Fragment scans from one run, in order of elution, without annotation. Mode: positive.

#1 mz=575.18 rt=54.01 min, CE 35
<mz>429.14 557.24 283.09 411.05 335.16 279.26 255.17 213.15 286.24 313.20</mz>
<intensity>1.000 0.863 0.404 0.370 0.279 0.262 0.254 0.225 0.218 0.201</intensity>

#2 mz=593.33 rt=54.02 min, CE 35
<mz>575.25 273.01 471.22 319.47 429.50 285.28 556.96 431.30 284.14 400.28</mz>
<intensity>1.000 0.430 0.331 0.321 0.302 0.295 0.292 0.262 0.245 0.214</intensity>

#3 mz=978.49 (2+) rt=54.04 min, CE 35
<mz>468.27 1364.59 1510.21 429.41 1064.60 1469.82 1348.73 614.44 1452.70 1510.85</mz>
<intensity>1.000 0.657 0.494 0.274 0.217 0.214 0.198 0.180 0.168 0.162</intensity>

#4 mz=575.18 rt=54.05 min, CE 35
<mz>411.31 557.23 429.30 539.45 556.20 341.30 393.19 280.95 408.25 173.00</mz>
<intensity>1.000 0.977 0.919 0.738 0.649 0.433 0.348 0.345 0.333 0.321</intensity>

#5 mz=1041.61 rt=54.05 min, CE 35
<mz>1023.71 715.48 861.57 697.53 1005.55 1023.06 843.63 895.53 834.29 879.04</mz>
<intensity>1.000 0.419 0.377 0.350 0.327 0.280 0.255 0.231 0.213 0.187</intensity>

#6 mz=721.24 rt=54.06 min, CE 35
<mz>447.37 550.01 574.34 575.32 550.99 301.27 413.73 558.51 322.25 296.20</mz>
<intensity>1.000 0.677 0.463 0.406 0.385 0.343 0.336 0.317 0.300 0.300</intensity>

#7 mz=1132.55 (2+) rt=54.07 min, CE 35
<mz>923.98 1565.05 715.11 1114.27 629.11 1068.98 660.64 970.77 1220.97 1088.37</mz>
<intensity>1.000 0.728 0.518 0.510 0.393 0.365 0.342 0.198 0.187 0.169</intensity>

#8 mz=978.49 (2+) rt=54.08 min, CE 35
<mz>1510.68 468.22 1364.74 614.19 1452.88 1306.77 1910.66 823.13 716.88 1291.18</mz>
<intensity>1.000 0.800 0.472 0.382 0.145 0.131 0.128 0.121 0.115 0.110</intensity>

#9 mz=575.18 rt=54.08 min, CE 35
<mz>283.11 556.79 429.20 412.49 411.39 359.56 557.49 393.13 267.12 503.56</mz>
<intensity>1.000 0.801 0.655 0.571 0.512 0.390 0.377 0.335 0.335 0.297</intensity>

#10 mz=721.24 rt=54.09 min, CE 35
<mz>702.74 558.57 247.60 549.81 411.12 639.69 575.39 540.63 703.60 413.18</mz>
<intensity>1.000 0.614 0.536 0.529 0.433 0.431 0.374 0.364 0.344 0.335</intensity>

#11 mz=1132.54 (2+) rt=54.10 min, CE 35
<mz>1378.36 801.11 1219.30 522.82 1096.26 631.03 1098.60 1132.86 1002.30 468.00</mz>
<intensity>1.000 0.465 0.327 0.315 0.298 0.276 0.263 0.258 0.207 0.193</intensity>

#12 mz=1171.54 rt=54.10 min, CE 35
<mz>968.84 907.76 411.23 819.73 1008.77 1024.43 523.75 559.26 575.12 585.62</mz>
<intensity>1.000 0.986 0.936 0.855 0.802 0.771 0.671 0.599 0.568 0.545</intensity>

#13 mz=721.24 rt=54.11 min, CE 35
<mz>703.49 477.53 559.58 539.28 299.16 441.33 575.39 540.81 419.69 412.00</mz>
<intensity>1.000 0.654 0.472 0.380 0.347 0.329 0.305 0.279 0.271 0.234</intensity>

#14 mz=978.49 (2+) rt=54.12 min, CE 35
<mz>719.23 935.62 744.52 709.70 832.41 359.11 989.97 575.32 282.88 873.02</mz>
<intensity>1.000 0.800 0.621 0.587 0.580 0.432 0.416 0.415 0.345 0.329</intensity>

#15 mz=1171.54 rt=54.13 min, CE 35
<mz>1006.72 440.33 845.63 1148.79 367.35 724.68 1153.44 1152.64 888.61 877.46</mz>
<intensity>1.000 0.758 0.742 0.694 0.684 0.665 0.616 0.602 0.586 0.522</intensity>

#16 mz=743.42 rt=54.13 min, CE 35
<mz>699.17 725.38 451.20 435.35 423.43 280.20 563.41 375.99 597.10 511.30</mz>
<intensity>1.000 0.748 0.572 0.385 0.345 0.282 0.250 0.234 0.210 0.208</intensity>

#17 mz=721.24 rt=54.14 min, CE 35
<mz>499.49 542.86 459.57 397.17 416.21 662.73 558.53 541.17 393.22 552.16</mz>
<intensity>1.000 0.857 0.577 0.573 0.512 0.502 0.493 0.492 0.481 0.447</intensity>

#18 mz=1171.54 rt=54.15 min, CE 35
<mz>553.40 1008.61 1050.76 1009.34 889.48 1122.82 1127.45 724.50 573.63 455.93</mz>
<intensity>1.000 0.748 0.647 0.497 0.478 0.426 0.310 0.300 0.296 0.284</intensity>

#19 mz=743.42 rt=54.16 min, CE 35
<mz>699.20 725.08 597.48 417.29 381.35 434.91 379.18 451.17 289.17 563.10</mz>
<intensity>1.000 0.583 0.529 0.513 0.444 0.425 0.274 0.267 0.243 0.238</intensity>

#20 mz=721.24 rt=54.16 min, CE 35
<mz>542.73 541.63 560.58 241.15 617.92 433.61 488.09 393.28 704.71 686.25</mz>
<intensity>1.000 0.633 0.437 0.297 0.287 0.178 0.171 0.148 0.144 0.141</intensity>

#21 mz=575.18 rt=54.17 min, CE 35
<mz>396.02 557.55 359.61 394.75 558.46 411.93 377.89 413.50 231.47 324.29</mz>
<intensity>1.000 0.971 0.666 0.518 0.411 0.366 0.318 0.262 0.249 0.224</intensity>

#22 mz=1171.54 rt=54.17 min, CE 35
<mz>699.77 362.10 1099.66 991.28 600.32 1153.65 890.75 403.45 589.32 1009.24</mz>
<intensity>1.000 0.778 0.727 0.679 0.650 0.646 0.595 0.586 0.435 0.435</intensity>

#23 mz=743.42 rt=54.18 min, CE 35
<mz>451.30 597.10 699.37 725.36 563.03 399.32 435.15 271.22 707.43 689.61</mz>
<intensity>1.000 0.845 0.798 0.665 0.499 0.497 0.423 0.406 0.384 0.367</intensity>

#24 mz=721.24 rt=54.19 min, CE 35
<mz>542.61 560.64 395.10 350.99 211.05 432.46 497.43 314.40 686.75 540.22</mz>
<intensity>1.000 0.465 0.396 0.386 0.317 0.315 0.291 0.286 0.259 0.245</intensity>

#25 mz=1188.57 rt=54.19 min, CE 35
<mz>714.73 826.35 528.45 1144.43 580.43 972.09 1041.41 879.66 847.32 1026.60</mz>
<intensity>1.000 0.671 0.467 0.371 0.255 0.235 0.219 0.202 0.192 0.169</intensity>

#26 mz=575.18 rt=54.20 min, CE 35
<mz>395.96 557.77 395.04 377.96 539.85 413.87 360.03 376.74 359.04 394.08</mz>
<intensity>1.000 0.841 0.669 0.404 0.355 0.298 0.288 0.243 0.222 0.177</intensity>

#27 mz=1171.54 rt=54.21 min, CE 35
<mz>1154.76 869.53 1171.73 1126.42 853.52 466.23 1087.65 892.56 1025.70 1127.43</mz>
<intensity>1.000 0.715 0.606 0.511 0.460 0.391 0.377 0.361 0.336 0.291</intensity>

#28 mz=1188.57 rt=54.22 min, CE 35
<mz>1042.68 738.71 1188.76 891.38 1169.80</mz>
<intensity>1.000 0.462 0.460 0.283 0.207</intensity>

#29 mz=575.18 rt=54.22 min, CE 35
<mz>395.72 557.40 359.94 377.90 539.82 358.97 558.25 413.88 394.50 274.22</mz>
<intensity>1.000 0.784 0.412 0.396 0.315 0.248 0.246 0.236 0.199 0.198</intensity>

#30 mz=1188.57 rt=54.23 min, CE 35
<mz>1026.50 730.48 748.62 1170.57 1008.27 575.42 1024.64 1152.95 373.32</mz>
<intensity>1.000 0.983 0.955 0.945 0.659 0.347 0.283 0.278 0.278</intensity>

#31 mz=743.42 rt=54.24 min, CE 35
<mz>598.20 452.12 418.37 596.87 290.23 417.35 435.04 317.27 725.67 362.46</mz>
<intensity>1.000 0.193 0.070 0.070 0.063 0.054 0.050 0.048 0.040 0.039</intensity>

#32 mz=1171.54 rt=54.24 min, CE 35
<mz>737.87 513.84 717.44 1008.50 1025.50 861.52 589.72 741.12 573.33 845.84</mz>
<intensity>1.000 0.936 0.897 0.803 0.743 0.709 0.680 0.667 0.627 0.546</intensity>

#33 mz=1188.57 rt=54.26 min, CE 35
<mz>1024.62 613.30 698.15 1026.28 1025.40 1188.89 1144.41 759.35 681.55 737.19</mz>
<intensity>1.000 0.775 0.461 0.382 0.359 0.353 0.297 0.291 0.281 0.264</intensity>

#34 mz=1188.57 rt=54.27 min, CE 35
<mz>352.31 844.51 700.42 1143.65 633.30 938.04 567.60 1153.88 738.46 1042.37</mz>
<intensity>1.000 0.566 0.508 0.467 0.438 0.438 0.383 0.365 0.364 0.350</intensity>

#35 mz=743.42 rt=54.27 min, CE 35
<mz>598.24 452.21 597.49 582.30 451.18 580.18 726.33 289.39 580.83 418.38</mz>
<intensity>1.000 0.228 0.130 0.088 0.061 0.055 0.055 0.047 0.044 0.036</intensity>

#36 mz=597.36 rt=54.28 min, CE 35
<mz>451.14 553.29 579.05 271.23 417.30 289.30 435.12 415.23 561.23 399.39</mz>
<intensity>1.000 0.325 0.290 0.265 0.250 0.245 0.183 0.180 0.178 0.157</intensity>

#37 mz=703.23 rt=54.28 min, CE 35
<mz>540.95 685.63 541.67 395.09 293.01 459.60 684.45 377.19 620.44 519.55</mz>
<intensity>1.000 0.833 0.832 0.816 0.505 0.502 0.474 0.460 0.456 0.426</intensity>

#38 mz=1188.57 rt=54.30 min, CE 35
<mz>1127.58 738.48 1058.34 720.68 1042.46 557.49 1009.41 879.37 350.14 1026.38</mz>
<intensity>1.000 0.765 0.633 0.512 0.509 0.497 0.492 0.479 0.385 0.371</intensity>

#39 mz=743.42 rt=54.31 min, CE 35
<mz>598.14 452.26 417.58 726.10 451.45 582.28 707.79 580.13 436.32 596.47</mz>
<intensity>1.000 0.139 0.099 0.081 0.040 0.037 0.032 0.032 0.030 0.026</intensity>

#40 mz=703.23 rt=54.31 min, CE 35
<mz>685.31 541.53 557.27 540.86 395.30 667.51 286.25 523.07 293.20 487.28</mz>
<intensity>1.000 0.961 0.605 0.497 0.406 0.313 0.301 0.293 0.292 0.281</intensity>

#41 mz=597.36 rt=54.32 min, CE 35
<mz>451.24 553.28 579.35 271.17 417.28 433.15 289.23 435.19 415.11 561.10</mz>
<intensity>1.000 0.422 0.317 0.304 0.295 0.239 0.203 0.170 0.121 0.117</intensity>

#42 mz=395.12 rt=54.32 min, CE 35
<mz>377.16 358.99 314.99 376.37 230.84 172.95 237.05 188.83 351.17 341.22</mz>
<intensity>1.000 0.752 0.660 0.440 0.174 0.107 0.093 0.088 0.078 0.066</intensity>

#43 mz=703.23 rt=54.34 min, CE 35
<mz>685.42 376.81 667.38 395.04 583.44 541.39 557.82 293.20 536.16 569.62</mz>
<intensity>1.000 0.478 0.408 0.330 0.274 0.272 0.252 0.237 0.211 0.179</intensity>

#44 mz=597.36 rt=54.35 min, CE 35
<mz>451.14 553.26 433.20 271.11 435.23 289.17 399.31 579.26 561.26 417.35</mz>
<intensity>1.000 0.394 0.263 0.238 0.235 0.224 0.193 0.192 0.176 0.167</intensity>

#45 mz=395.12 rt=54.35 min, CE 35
<mz>315.10 377.04 359.17 237.09 376.38 230.93 332.94 248.85 213.00 274.98</mz>
<intensity>1.000 0.779 0.413 0.188 0.172 0.134 0.133 0.127 0.116 0.109</intensity>

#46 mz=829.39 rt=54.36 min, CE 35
<mz>250.13 723.44 474.10 356.19 293.12 811.48 310.27 355.20 265.09 338.14</mz>
<intensity>1.000 0.849 0.707 0.385 0.380 0.270 0.112 0.093 0.081 0.072</intensity>

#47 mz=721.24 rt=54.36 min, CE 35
<mz>543.42 560.06 560.94 273.53 644.99 581.71 678.41 351.52 561.61 405.06</mz>
<intensity>1.000 0.416 0.272 0.255 0.251 0.212 0.194 0.187 0.179 0.169</intensity>

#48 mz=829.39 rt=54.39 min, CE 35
<mz>723.42 250.16 474.13 356.16 811.30 293.06 338.22 355.39 310.21 265.02</mz>
<intensity>1.000 0.998 0.671 0.389 0.359 0.337 0.125 0.101 0.089 0.062</intensity>

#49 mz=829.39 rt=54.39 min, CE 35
<mz>250.09 723.35 474.13 293.13 356.11 724.40 811.30 475.24 812.32 251.19</mz>
<intensity>1.000 0.638 0.625 0.336 0.336 0.302 0.185 0.174 0.138 0.128</intensity>

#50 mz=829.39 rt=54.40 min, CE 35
<mz>250.13 724.39 475.13 251.19 474.19 725.47 293.09 812.34 356.24 357.24</mz>
<intensity>1.000 0.931 0.629 0.587 0.513 0.402 0.296 0.281 0.281 0.258</intensity>

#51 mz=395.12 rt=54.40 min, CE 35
<mz>377.16 359.19 314.99 341.03 332.94 376.40 249.06 230.90 237.08 358.54</mz>
<intensity>1.000 0.400 0.347 0.205 0.190 0.170 0.146 0.111 0.080 0.078</intensity>

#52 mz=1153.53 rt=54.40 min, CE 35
<mz>1153.79 563.48 844.70 1007.49 759.72 446.48 1006.76 400.38 553.47 681.93</mz>
<intensity>1.000 0.863 0.632 0.552 0.540 0.516 0.420 0.357 0.352 0.340</intensity>

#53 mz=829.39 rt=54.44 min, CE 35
<mz>250.19 723.36 474.14 293.16 356.11 811.47 338.20 355.29 310.29 265.06</mz>
<intensity>1.000 0.954 0.794 0.351 0.345 0.336 0.118 0.103 0.102 0.064</intensity>

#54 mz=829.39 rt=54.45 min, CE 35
<mz>250.11 474.16 723.38 356.12 293.13 724.46 811.36 475.25 812.49 251.12</mz>
<intensity>1.000 0.688 0.645 0.380 0.312 0.305 0.225 0.180 0.130 0.127</intensity>

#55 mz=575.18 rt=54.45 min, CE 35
<mz>557.04 411.07 325.28 429.26 369.28 453.55 347.21 263.72 365.39 395.28</mz>
<intensity>1.000 0.989 0.804 0.645 0.558 0.502 0.451 0.450 0.447 0.410</intensity>

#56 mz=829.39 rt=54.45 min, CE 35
<mz>250.14 724.40 475.18 251.13 474.16 812.36 356.13 293.08 725.44 357.17</mz>
<intensity>1.000 0.960 0.612 0.536 0.434 0.352 0.351 0.279 0.262 0.241</intensity>

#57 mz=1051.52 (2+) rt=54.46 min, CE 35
<mz>778.51 971.31 779.47 519.21 905.57 454.10 749.44 887.14 1007.51 417.72</mz>
<intensity>1.000 0.652 0.586 0.367 0.366 0.337 0.319 0.257 0.252 0.182</intensity>

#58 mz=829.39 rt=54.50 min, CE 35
<mz>250.10 723.33 474.15 356.12 293.09 724.45 811.43 475.15 251.19 338.21</mz>
<intensity>1.000 0.707 0.686 0.434 0.342 0.306 0.239 0.147 0.117 0.097</intensity>

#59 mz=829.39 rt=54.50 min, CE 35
<mz>724.39 250.11 475.22 251.11 725.43 474.15 356.06 812.37 293.07 357.21</mz>
<intensity>1.000 0.986 0.632 0.540 0.411 0.398 0.361 0.341 0.304 0.285</intensity>

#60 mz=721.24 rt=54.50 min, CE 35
<mz>394.99 541.46 574.86 574.14 702.59 666.82 684.97 559.34 393.23 703.24</mz>
<intensity>1.000 0.847 0.805 0.787 0.716 0.489 0.411 0.350 0.297 0.295</intensity>

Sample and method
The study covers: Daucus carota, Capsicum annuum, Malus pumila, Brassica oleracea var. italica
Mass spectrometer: LTQ-FT (Thermo Fisher Scientific)
This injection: organism: Capsicum annuum; isolate: KDRI2022_SE62_KP008; tissue: fruit
Study: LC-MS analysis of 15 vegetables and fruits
